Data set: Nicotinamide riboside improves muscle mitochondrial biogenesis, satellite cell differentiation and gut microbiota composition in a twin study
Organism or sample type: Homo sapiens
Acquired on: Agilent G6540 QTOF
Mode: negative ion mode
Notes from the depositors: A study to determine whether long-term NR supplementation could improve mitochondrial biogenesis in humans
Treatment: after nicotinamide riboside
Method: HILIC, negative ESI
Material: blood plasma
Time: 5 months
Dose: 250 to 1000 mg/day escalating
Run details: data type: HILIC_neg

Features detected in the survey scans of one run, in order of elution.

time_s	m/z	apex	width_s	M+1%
708	785.009	8.1e2	12	-
708	328.996	8.0e2	4	-
708	693.004	1.2e3	62	-
708	691.003	1.1e3	26	-
708	859.008	9.8e2	40	-
708	799.004	9.3e2	10	-
708	1019.015	8.5e2	29	-
708	955.003	8.1e2	16	-
708	989.015	8.1e2	13	-
709	336.989	1.2e3	8	-
709	769.010	9.4e2	6	-
709	807.013	8.8e2	6	-
710	588.998	1.3e3	45	-
710	612.999	1.2e3	42	-
710	773.002	1.2e3	41	-
710	290.998	1.0e3	10	-
710	893.006	8.4e2	16	-
710	206.990	8.2e2	7	-
710	574.996	1.3e3	6	-
710	727.001	1.2e3	18	-
710	536.997	1.0e3	6	-
710	410.989	1.0e3	4	-
710	889.004	8.4e2	15	-
710	222.999	8.3e2	3	-
711	334.992	1.3e3	32	-
711	370.995	1.2e3	33	-
711	354.995	1.2e3	21	-
711	306.998	1.2e3	6	-
711	388.991	1.1e3	4	-
711	312.991	1.1e3	21	-
711	331.001	9.5e2	6	-
711	803.015	8.7e2	8	-
711	890.994	8.2e2	4	-
711	739.002	1.2e3	45	-
711	540.999	1.1e3	2	-
711	266.991	9.4e2	25	-
711	833.007	9.2e2	15	-
711	162.997	8.5e2	4	-
711	1039.014	8.2e2	29	-
712	755.004	1.3e3	60	-
712	496.998	1.2e3	32	-
712	837.008	9.7e2	13	-
712	560.997	9.4e2	9	-
712	919.008	8.9e2	19	-
713	296.993	1.2e3	9	-
713	518.990	1.2e3	13	-
713	262.994	1.2e3	64	-
713	709.004	1.1e3	26	-
713	728.999	1.1e3	17	-
713	701.004	1.1e3	62	-
713	550.992	9.8e2	6	-
713	847.013	8.7e2	13	-
713	246.999	8.7e2	9	-
713	619.003	1.2e3	21	-
713	338.998	1.1e3	4	-
713	476.989	1.1e3	6	-
713	628.999	9.8e2	11	-
713	801.009	8.5e2	9	-
714	707.005	1.3e3	24	-
714	360.993	1.2e3	31	-
714	531.002	1.2e3	4	-
714	680.999	1.1e3	18	-
714	959.011	1.0e3	4	-
714	901.007	8.6e2	72	-
714	336.995	1.1e3	11	-
714	366.992	1.0e3	10	-
714	769.000	9.9e2	17	-
714	704.995	9.1e2	15	-
715	751.008	1.2e3	6	-
715	537.000	1.2e3	44	-
715	767.005	1.1e3	29	-
715	113.989	9.7e2	12	-
715	559.001	8.2e2	5	-
715	176.998	8.1e2	7	-
716	212.996	1.1e3	27	-
716	362.992	1.1e3	13	-
716	805.006	9.7e2	21	-
716	733.005	9.3e2	17	72
716	795.003	9.3e2	24	-
716	458.991	1.2e3	12	-
716	284.996	1.1e3	6	-
716	302.994	1.1e3	10	-
716	486.998	1.1e3	4	-
716	352.994	1.0e3	4	-
716	444.987	1.0e3	6	-
716	719.004	1.0e3	12	-
716	723.003	9.7e2	35	-
716	660.998	9.5e2	8	-
716	293.176	8.7e2	9	-
717	448.996	1.2e3	15	-
717	524.991	1.2e3	9	-
717	747.002	1.1e3	42	-
717	829.006	1.0e3	30	-
717	627.008	9.1e2	7	-
717	893.010	8.2e2	14	-
717	823.005	8.1e2	13	-
717	641.006	1.2e3	3	-
717	476.997	1.1e3	25	-
717	773.011	9.3e2	6	-
717	849.005	8.7e2	28	-
718	494.996	1.2e3	38	-
718	568.998	1.2e3	12	-
718	657.004	1.2e3	13	-
718	653.002	1.1e3	32	-
718	935.012	9.2e2	18	-
719	635.001	1.2e3	24	-
719	556.997	1.1e3	23	-
719	865.005	1.1e3	7	-
719	479.002	1.1e3	9	-
719	541.002	9.0e2	4	-
719	825.004	8.8e2	13	-
719	961.012	8.6e2	28	-
719	853.000	8.0e2	5	-
719	436.995	1.3e3	36	-
719	761.003	1.1e3	6	-
719	631.002	1.1e3	13	-
719	571.003	1.0e3	6	-
719	798.997	9.0e2	6	-
719	931.006	9.0e2	34	-
719	860.998	8.9e2	6	-
720	623.003	1.2e3	7	-
720	538.998	1.2e3	27	-
720	659.001	1.1e3	9	-
720	745.004	1.1e3	20	-
720	236.981	1.1e3	26	-
720	689.005	9.7e2	13	-
721	456.991	1.3e3	5	-
721	452.995	1.2e3	19	-
721	673.008	1.0e3	4	-
721	859.004	8.8e2	13	-
721	246.982	8.1e2	15	-
721	807.001	1.2e3	31	-
721	506.992	1.1e3	8	-
721	731.001	1.1e3	20	-
721	781.001	1.1e3	59	-
721	767.008	1.1e3	8	-
721	330.995	1.1e3	6	-
721	715.001	1.0e3	38	-
721	284.999	9.9e2	5	-
721	690.997	9.9e2	7	-
721	823.003	9.4e2	9	-
721	272.997	8.7e2	7	-
722	430.990	1.3e3	4	-
722	633.006	1.1e3	4	-
722	352.991	1.1e3	21	-
722	316.986	1.1e3	7	-
722	538.991	9.9e2	7	-
722	760.998	8.1e2	2	-
722	415.000	1.2e3	7	-
722	312.993	1.2e3	14	-
722	835.006	9.8e2	37	-
722	366.996	9.8e2	14	-
722	683.004	9.6e2	23	-
722	764.996	9.5e2	6	-
722	947.014	8.4e2	3	-
722	772.998	8.0e2	4	-
723	388.996	1.2e3	9	-
723	809.009	1.1e3	19	-
723	847.006	1.0e3	15	-
723	661.001	9.8e2	6	-
723	707.001	9.3e2	12	-
723	999.001	8.8e2	13	-
723	904.999	8.8e2	9	-
723	796.996	8.0e2	7	-
724	418.992	1.2e3	9	-
724	737.004	1.2e3	42	-
724	785.002	1.1e3	22	-
724	590.997	1.0e3	27	-
724	832.997	9.5e2	9	-
724	506.999	1.2e3	6	-
724	771.003	1.1e3	46	-
724	643.006	9.9e2	5	-
724	727.007	9.5e2	6	-
725	394.989	1.2e3	9	-
725	280.984	1.0e3	3	-
725	769.004	9.9e2	18	-
725	620.991	9.4e2	6	-
725	329.001	8.4e2	7	-
725	266.989	8.3e2	5	-
725	857.008	8.3e2	8	-
725	544.994	1.1e3	21	-
725	761.010	1.1e3	4	-
725	843.012	8.0e2	4	-
725	901.010	8.0e2	9	-
726	414.996	1.3e3	17	-
726	592.996	1.1e3	16	-
726	703.003	1.1e3	37	-
726	573.000	1.1e3	4	-
726	765.002	9.5e2	4	-
727	697.002	1.2e3	65	-
727	654.999	1.1e3	24	-
727	925.008	9.4e2	50	-
727	891.007	9.3e2	36	-
727	861.011	8.0e2	10	-
727	292.988	1.1e3	16	-
727	543.002	1.1e3	12	-
727	622.992	1.0e3	2	-
727	675.008	9.8e2	4	-
727	656.995	9.5e2	7	-
727	208.985	8.6e2	6	-
727	825.011	8.1e2	5	-
728	402.994	1.1e3	7	-
728	388.998	1.1e3	7	-
728	630.993	1.1e3	6	-
728	851.004	9.2e2	35	-
728	274.993	9.1e2	15	-
728	965.017	8.4e2	9	-
728	534.999	1.2e3	7	-
728	609.005	1.1e3	12	-
729	416.994	1.2e3	18	-
729	291.005	9.4e2	7	-
729	618.996	9.2e2	5	-
729	168.991	8.0e2	4	-
730	687.002	1.1e3	47	-
730	693.002	1.1e3	15	-
730	354.994	9.6e2	6	-
730	643.008	9.4e2	2	-
730	877.003	8.1e2	21	-
730	979.009	8.0e2	21	-
730	448.993	1.2e3	6	-
730	306.996	1.1e3	9	-
730	562.993	1.1e3	7	-
730	744.996	1.1e3	18	-
730	839.003	1.0e3	22	-
730	688.998	8.4e2	9	-
730	362.995	8.2e2	8	-
731	620.998	1.2e3	27	-
731	721.003	9.6e2	41	-
731	872.997	8.8e2	15	-
732	608.996	1.1e3	23	-
732	653.002	1.1e3	5	-
732	879.003	1.1e3	24	-
732	628.995	1.0e3	5	-
732	280.984	1.0e3	10	-
732	252.992	9.5e2	3	-
732	119.036	8.6e2	12	-
732	857.002	8.4e2	8	-
733	508.999	1.3e3	17	-
733	506.997	1.2e3	18	-
733	598.994	1.1e3	10	-
733	366.999	1.1e3	7	-
733	793.003	1.1e3	17	-
733	724.991	1.0e3	6	-
733	242.988	9.0e2	17	-
733	959.011	8.4e2	17	-
733	837.004	8.1e2	17	-
733	392.988	1.2e3	8	-
733	601.007	1.2e3	7	-
733	515.000	1.1e3	28	-
733	666.997	1.1e3	24	-
733	875.001	1.0e3	10	-
734	773.008	8.4e2	3	-
735	444.992	1.2e3	21	-
735	310.992	1.1e3	37	-
735	424.992	1.1e3	19	-
735	606.994	1.1e3	5	-
735	629.003	1.1e3	7	-
735	753.003	1.1e3	86	-
735	304.990	9.8e2	11	-
735	785.001	9.3e2	10	-
735	893.011	9.2e2	7	-
735	236.979	8.4e2	5	-
735	1033.006	8.1e2	18	-
735	278.989	1.2e3	6	-
735	348.995	1.0e3	17	-
735	312.989	1.0e3	12	-
735	1027.008	8.9e2	15	-
735	730.996	8.9e2	9	-
735	956.998	8.1e2	9	-
735	913.004	8.1e2	39	-
735	855.003	8.1e2	4	-
736	613.008	1.0e3	3	-
736	492.992	1.0e3	6	-
736	767.010	9.9e2	7	-
736	805.001	8.2e2	11	-
736	649.005	1.1e3	12	-
736	699.008	1.0e3	5	-
736	745.010	9.0e2	4	-
737	556.991	1.2e3	9	-
737	729.009	1.1e3	10	-
737	689.007	1.0e3	9	-
737	734.998	9.4e2	7	-
737	302.987	9.0e2	7	-
737	825.003	8.6e2	4	-
737	807.004	8.5e2	12	-
737	717.006	8.3e2	6	-
737	833.008	8.3e2	13	-
737	280.991	8.1e2	4	-
737	749.012	8.0e2	7	-
738	660.996	1.2e3	12	-
738	705.000	1.2e3	23	-
738	741.002	1.1e3	23	-
738	794.998	1.1e3	10	-
738	604.999	1.2e3	67	-
738	653.000	1.1e3	25	49
738	727.010	1.1e3	5	-
738	756.995	1.0e3	4	-
738	755.010	9.7e2	9	-
738	545.000	9.3e2	14	-
738	274.989	8.4e2	6	-
739	352.989	1.1e3	10	-
739	510.999	1.2e3	4	-
739	376.993	1.2e3	5	-
739	389.001	1.1e3	3	-
739	424.998	1.0e3	4	-
739	598.994	9.9e2	7	-
740	396.998	1.2e3	9	-
740	336.989	1.1e3	3	-
740	476.993	9.8e2	6	-
740	290.995	9.7e2	4	-
741	312.993	1.2e3	7	-
741	288.996	1.1e3	6	-
741	795.010	9.4e2	9	-
741	362.992	9.3e2	7	-
741	907.011	8.2e2	15	-
741	911.009	8.2e2	10	-
741	891.011	8.0e2	9	-
742	352.996	9.5e2	2	-
743	474.989	1.0e3	6	-
743	246.983	9.2e2	6	-
743	330.993	8.8e2	4	-
743	281.001	8.1e2	7	-
743	511.004	1.2e3	3	-
744	242.988	1.3e3	7	-
744	851.015	1.0e3	5	-
744	873.002	8.5e2	7	-
744	316.987	1.1e3	5	-
744	686.999	1.1e3	12	-
744	642.999	1.0e3	17	-
745	602.995	1.1e3	6	-
745	648.994	9.8e2	3	-
745	718.997	8.4e2	8	-
746	765.010	8.7e2	4	-
746	835.005	8.0e2	4	-
746	680.993	9.0e2	4	-
746	280.984	8.9e2	3	-
747	259.002	1.1e3	8	-
748	283.000	8.2e2	4	-
